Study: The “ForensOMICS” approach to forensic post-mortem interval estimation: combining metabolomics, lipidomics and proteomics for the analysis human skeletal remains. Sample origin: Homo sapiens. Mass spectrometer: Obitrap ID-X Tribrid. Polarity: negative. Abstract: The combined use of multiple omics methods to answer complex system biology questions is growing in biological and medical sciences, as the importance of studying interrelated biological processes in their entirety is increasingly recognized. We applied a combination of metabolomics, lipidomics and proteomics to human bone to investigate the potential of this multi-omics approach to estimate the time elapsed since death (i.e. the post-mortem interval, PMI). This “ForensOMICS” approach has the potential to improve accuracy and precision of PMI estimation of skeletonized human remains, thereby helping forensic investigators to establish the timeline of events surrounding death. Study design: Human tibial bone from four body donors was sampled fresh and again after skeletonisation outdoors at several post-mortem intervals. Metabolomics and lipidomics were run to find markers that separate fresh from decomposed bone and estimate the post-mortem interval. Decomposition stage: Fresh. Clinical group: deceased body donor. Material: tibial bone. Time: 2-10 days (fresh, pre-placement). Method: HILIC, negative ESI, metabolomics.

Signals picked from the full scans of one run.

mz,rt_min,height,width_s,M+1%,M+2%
1067.793,7.74,7.0e4,14,-,-
1042.779,7.74,5.4e4,20,-,-
536.197,7.74,4.4e4,14,-,-
612.518,7.74,4.2e4,5,-,-
734.523,7.74,4.0e4,5,-,-
682.502,7.74,4.0e4,4,-,-
610.502,7.74,3.6e4,5,-,-
772.591,7.74,1.4e5,5,-,-
690.532,7.74,7.9e4,5,-,-
640.466,7.74,5.7e4,5,-,-
823.589,7.75,1.6e5,8,-,-
825.598,7.75,5.3e4,5,-,-
679.494,7.75,3.7e4,8,-,-
889.673,7.76,1.8e5,6,62,-
897.690,7.76,1.6e5,9,29,-
1025.781,7.76,1.0e5,18,-,-
868.657,7.76,4.3e4,17,-,-
840.566,7.76,3.9e4,15,-,-
961.731,7.77,1.6e5,21,67,-
913.585,7.77,7.5e4,5,-,-
701.510,7.77,7.2e4,16,59,-
690.390,7.77,4.9e4,29,-,-
879.614,7.77,4.2e4,24,-,-
717.584,7.77,4.1e4,3,-,-
695.544,7.78,1.3e5,7,42,-
742.537,7.79,1.1e5,5,46,-
923.581,7.79,8.3e4,6,-,-
887.662,7.79,4.4e4,19,-,-
849.606,7.80,1.4e5,8,61,-
867.652,7.80,8.7e4,18,-,-
643.374,7.80,7.3e4,45,-,-
650.866,7.80,5.0e4,23,-,-
862.608,7.80,4.7e4,7,-,-
884.648,7.80,3.9e4,33,-,-
370.159,7.80,3.7e4,100,-,-
915.690,7.81,2.0e5,12,62,-
873.668,7.81,1.8e5,7,50,14
688.390,7.81,1.5e5,43,-,-
792.572,7.81,1.1e5,6,-,-
891.688,7.81,9.0e4,6,-,-
1026.786,7.81,8.2e4,9,-,-
769.579,7.81,6.7e4,6,61,-
1119.880,7.81,5.3e4,5,66,-
439.282,7.81,5.0e4,10,-,-
941.663,7.81,4.4e4,13,-,-
750.542,7.81,4.3e4,4,-,-
545.314,7.81,4.2e4,14,-,-
991.568,7.81,3.9e4,5,98,-
877.549,7.81,3.9e4,9,-,-
494.150,7.81,3.7e4,10,-,-
857.533,7.81,3.6e4,3,-,-
970.744,7.81,3.5e4,8,-,-
739.535,7.81,3.5e4,8,-,-
789.547,7.82,1.4e5,6,34,24
767.566,7.82,1.3e5,6,54,-
1068.796,7.82,3.6e4,9,-,-
811.592,7.83,1.6e5,6,60,-
722.501,7.83,1.4e5,6,57,-
1032.702,7.83,9.0e4,16,-,-
1051.798,7.83,8.9e4,18,67,-
924.586,7.83,6.8e4,6,-,-
861.606,7.83,4.8e4,8,-,-
442.892,7.83,4.5e4,36,-,-
606.322,7.83,4.1e4,10,-,-
647.534,7.83,3.8e4,4,-,-
504.863,7.83,3.6e4,22,-,-
529.424,7.83,3.5e4,3,-,-
809.647,7.84,1.0e5,6,49,-
755.565,7.84,8.8e4,5,51,-
906.708,7.84,7.9e4,30,-,-
697.409,7.84,5.6e4,10,-,-
762.561,7.85,1.6e5,5,-,-
980.707,7.85,1.4e5,29,-,-
708.612,7.85,6.7e4,7,57,-
633.342,7.85,4.5e4,12,-,-
816.630,7.85,3.7e4,5,-,-
953.688,7.86,1.9e5,19,66,-
793.579,7.86,1.0e5,6,53,-
777.547,7.86,6.3e4,6,-,-
883.644,7.86,5.7e4,34,-,-
1010.793,7.86,5.7e4,9,-,-
609.434,7.86,5.0e4,3,-,-
831.558,7.86,4.9e4,6,-,-
559.306,7.86,4.0e4,26,-,-
625.451,7.86,3.5e4,16,-,-
857.603,7.87,1.2e5,8,41,-
686.427,7.87,8.5e4,44,-,-
829.641,7.87,8.0e4,5,58,-
879.659,7.87,6.9e4,8,59,-
815.562,7.87,6.4e4,6,74,-
827.578,7.87,5.8e4,3,-,-
854.597,7.87,5.6e4,6,-,-
880.614,7.87,4.1e4,10,-,-
651.473,7.87,3.7e4,5,-,-
835.662,7.88,2.0e5,5,76,14
790.615,7.88,2.0e5,10,-,-
545.455,7.88,1.8e5,5,49,-
795.594,7.88,1.7e5,9,52,19
818.587,7.88,1.5e5,6,53,-
807.629,7.88,1.5e5,10,50,-
